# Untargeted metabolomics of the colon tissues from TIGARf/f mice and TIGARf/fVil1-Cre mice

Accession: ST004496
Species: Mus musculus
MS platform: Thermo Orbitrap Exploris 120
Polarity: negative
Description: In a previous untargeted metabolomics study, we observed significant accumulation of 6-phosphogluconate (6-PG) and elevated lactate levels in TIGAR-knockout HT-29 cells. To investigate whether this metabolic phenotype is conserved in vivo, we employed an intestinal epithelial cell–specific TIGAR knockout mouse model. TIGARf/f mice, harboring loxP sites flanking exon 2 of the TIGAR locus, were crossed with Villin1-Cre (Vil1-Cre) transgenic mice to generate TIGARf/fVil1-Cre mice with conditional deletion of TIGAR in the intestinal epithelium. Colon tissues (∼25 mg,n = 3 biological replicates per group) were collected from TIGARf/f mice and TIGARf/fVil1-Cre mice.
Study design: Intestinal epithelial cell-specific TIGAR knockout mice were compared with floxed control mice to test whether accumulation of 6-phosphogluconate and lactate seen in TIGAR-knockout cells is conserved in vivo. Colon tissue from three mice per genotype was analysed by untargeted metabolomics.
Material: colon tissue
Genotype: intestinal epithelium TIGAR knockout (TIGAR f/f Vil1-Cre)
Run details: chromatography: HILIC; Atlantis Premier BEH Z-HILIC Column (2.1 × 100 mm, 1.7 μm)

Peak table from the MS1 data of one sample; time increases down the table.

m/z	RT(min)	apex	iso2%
179.0561	0.51	4.0e5	-
243.1601	0.51	3.9e5	-
120.0316	0.51	3.6e5	-
181.1597	0.51	3.6e5	-
233.1183	0.51	3.5e6	-
504.3095	0.51	2.6e6	-
460.2828	0.51	2.3e6	-
914.6489	0.51	2.1e6	-
287.2227	0.51	2.0e6	-
502.2939	0.51	2.0e6	-
783.5781	0.51	1.9e6	-
540.3667	0.51	1.5e6	-
201.0710	0.51	1.4e6	-
297.1343	0.51	1.4e6	-
561.3307	0.51	1.3e6	-
973.6258	0.51	1.2e6	-
325.2021	0.51	1.0e6	-
299.1864	0.51	1.0e6	-
830.5193	0.51	1.0e6	-
251.1289	0.51	9.2e5	-
910.6170	0.51	9.0e5	-
931.6159	0.51	8.3e5	-
884.6024	0.51	8.3e5	-
255.1602	0.51	8.1e5	-
464.2781	0.51	7.4e5	-
357.2641	0.51	7.4e5	-
703.4429	0.51	7.3e5	-
141.0921	0.51	7.3e5	-
381.2642	0.51	7.1e5	-
422.2672	0.51	6.9e5	-
271.1551	0.51	6.9e5	-
123.9021	0.51	6.4e5	-
201.1132	0.51	6.3e5	-
397.2590	0.51	6.1e5	-
149.0608	0.51	5.9e5	-
167.1441	0.51	5.3e5	-
995.6111	0.51	5.3e5	-
359.2798	0.51	5.2e5	-
138.5875	0.51	5.0e5	-
494.3251	0.51	4.9e5	-
197.1183	0.51	4.9e5	-
230.1397	0.51	4.8e5	-
435.2513	0.51	4.8e5	-
257.1394	0.51	4.6e5	-
271.1915	0.51	4.5e5	-
457.2956	0.51	4.2e5	-
283.1551	0.51	4.0e5	-
523.3153	0.51	4.0e5	-
360.1957	0.52	3.8e6	-
271.2068	0.52	3.1e6	-
173.1183	0.52	2.8e6	-
450.2065	0.52	2.4e6	-
296.0824	0.52	2.3e6	-
438.2988	0.52	2.3e6	-
177.0921	0.52	2.2e6	-
405.2642	0.52	2.1e6	-
185.1183	0.52	2.1e6	-
274.1119	0.52	2.0e6	-
193.0904	0.52	1.9e6	-
257.1758	0.52	1.7e6	-
637.3517	0.52	1.7e6	-
570.3411	0.52	1.6e6	-
219.0775	0.52	1.6e6	-
211.1339	0.52	1.5e6	-
383.2433	0.52	1.5e6	-
947.6097	0.52	1.5e6	-
385.0693	0.52	1.4e6	-
270.1170	0.52	1.3e6	-
371.2434	0.52	1.3e6	-
260.0962	0.52	1.2e6	-
301.1228	0.52	1.2e6	-
551.2548	0.52	1.2e6	-
912.6331	0.52	1.1e6	-
487.3063	0.52	1.1e6	-
227.1289	0.52	1.1e6	-
199.1703	0.52	1.1e6	-
301.1576	0.52	1.1e6	-
523.2870	0.52	9.6e5	-
385.2226	0.52	9.5e5	-
465.2853	0.52	9.4e5	-
496.3042	0.52	9.2e5	-
788.5087	0.52	9.2e5	-
621.3053	0.52	9.1e5	-
311.1865	0.52	9.0e5	-
344.2073	0.52	8.9e5	-
498.2623	0.52	8.8e5	-
345.2277	0.52	7.5e5	-
586.3359	0.52	7.4e5	-
530.3017	0.52	7.1e5	-
438.2622	0.52	6.9e5	-
804.5032	0.52	6.8e5	-
269.1758	0.52	6.7e5	-
434.2672	0.52	6.2e5	-
393.2276	0.52	5.8e5	-
160.0404	0.52	5.4e5	-
169.0870	0.52	5.3e5	-
259.1915	0.52	4.9e5	-
408.2516	0.52	4.9e5	-
339.1805	0.52	4.7e5	-
468.2731	0.52	4.6e5	-
576.3304	0.52	4.3e5	-
183.1027	0.52	4.3e5	-
267.1602	0.52	4.2e5	-
121.0295	0.52	4.1e5	-
466.3301	0.52	4.1e5	-
599.3203	0.52	3.6e6	-
522.2835	0.52	1.6e6	-
597.3046	0.52	1.5e6	-
451.3063	0.52	1.1e6	-
539.3372	0.52	9.1e5	-
663.3181	0.52	7.1e5	-
598.3722	0.52	6.4e5	-
424.2465	0.52	6.2e5	-
503.3380	0.52	6.2e5	-
301.2021	0.52	6.0e5	-
272.1868	0.52	5.9e5	-
514.3243	0.52	5.5e5	-
229.1446	0.52	5.5e5	-
535.3154	0.52	5.5e5	-
367.2120	0.52	5.3e5	-
343.2120	0.52	5.1e5	-
159.1026	0.52	5.0e5	-
606.9024	0.52	4.8e5	-
495.2726	0.52	4.1e5	-
627.4082	0.52	3.9e5	-
466.2939	0.53	1.3e6	-
489.3220	0.53	7.7e5	-
248.0800	0.53	7.6e5	-
494.2885	0.53	4.6e5	-
89.0244	0.53	2.4e6	-
171.1027	0.53	1.7e6	-
571.2887	0.53	1.6e6	-
619.2887	0.54	3.1e6	-
636.3492	0.54	2.2e6	-
141.0169	0.54	1.7e6	-
201.0255	0.54	1.1e6	-
93.0346	0.54	8.1e5	-
558.3237	0.54	5.8e5	-
595.2889	0.54	5.8e5	-
652.3231	0.54	3.6e5	-
1049.6779	0.54	1.0e6	-
128.0353	0.54	8.9e5	-
425.2878	0.54	6.7e5	-
112.0517	0.55	2.5e6	-
572.2910	0.55	4.2e5	-
841.5791	0.55	3.5e5	-
141.0170	0.56	1.8e6	-
488.2837	0.56	7.6e5	-
209.9900	0.56	5.7e5	-
201.0255	0.57	1.2e6	-
228.1605	0.57	4.7e5	-
230.9969	0.58	3.8e5	-
109.0295	0.58	2.4e6	-
95.0251	0.58	2.2e6	-
125.0357	0.59	6.2e5	-
816.5761	0.59	5.1e5	-
188.0387	0.60	3.2e6	-
664.3810	0.60	4.9e5	-
89.0244	0.60	2.6e6	-
112.9856	0.60	2.2e6	-
95.0251	0.61	2.5e6	-
88.0404	0.61	8.7e5	-
159.1026	0.61	4.8e5	-
211.1340	0.61	1.1e6	-
201.0255	0.62	8.5e5	-
241.0830	0.62	8.2e5	-
161.9866	0.62	3.7e5	-
128.0353	0.63	6.0e5	-
89.0244	0.64	2.4e6	-
141.0170	0.65	1.7e6	-
370.2311	0.65	4.8e5	-
174.0230	0.66	6.3e5	-
188.0387	0.67	1.4e6	-
146.9660	0.67	1.4e6	-
247.0282	0.67	4.8e5	-
369.2277	0.68	1.9e6	-
200.0135	0.69	4.2e5	-
162.9029	0.70	5.2e5	-
173.9866	0.70	4.2e5	-
137.0244	0.71	2.5e6	-
85.0043	0.71	4.7e5	-
200.0135	0.71	4.8e5	-
93.0346	0.71	4.5e5	-
89.0244	0.72	2.3e6	-
88.0404	0.72	1.0e6	-
115.0765	0.73	7.7e5	-
146.9660	0.75	1.8e6	-
109.0408	0.75	3.6e5	-
201.0255	0.76	6.3e5	-
101.0608	0.76	8.5e5	-
138.0561	0.76	3.6e5	-
182.0459	0.77	2.1e6	-
141.0169	0.77	1.1e6	-
606.3526	0.78	1.8e6	-
112.0170	0.79	3.8e5	-
168.9894	0.79	1.9e6	-
149.0608	0.79	1.2e6	-
245.0292	0.79	1.1e6	-
195.9976	0.79	4.9e5	-
634.3840	0.79	4.0e5	-
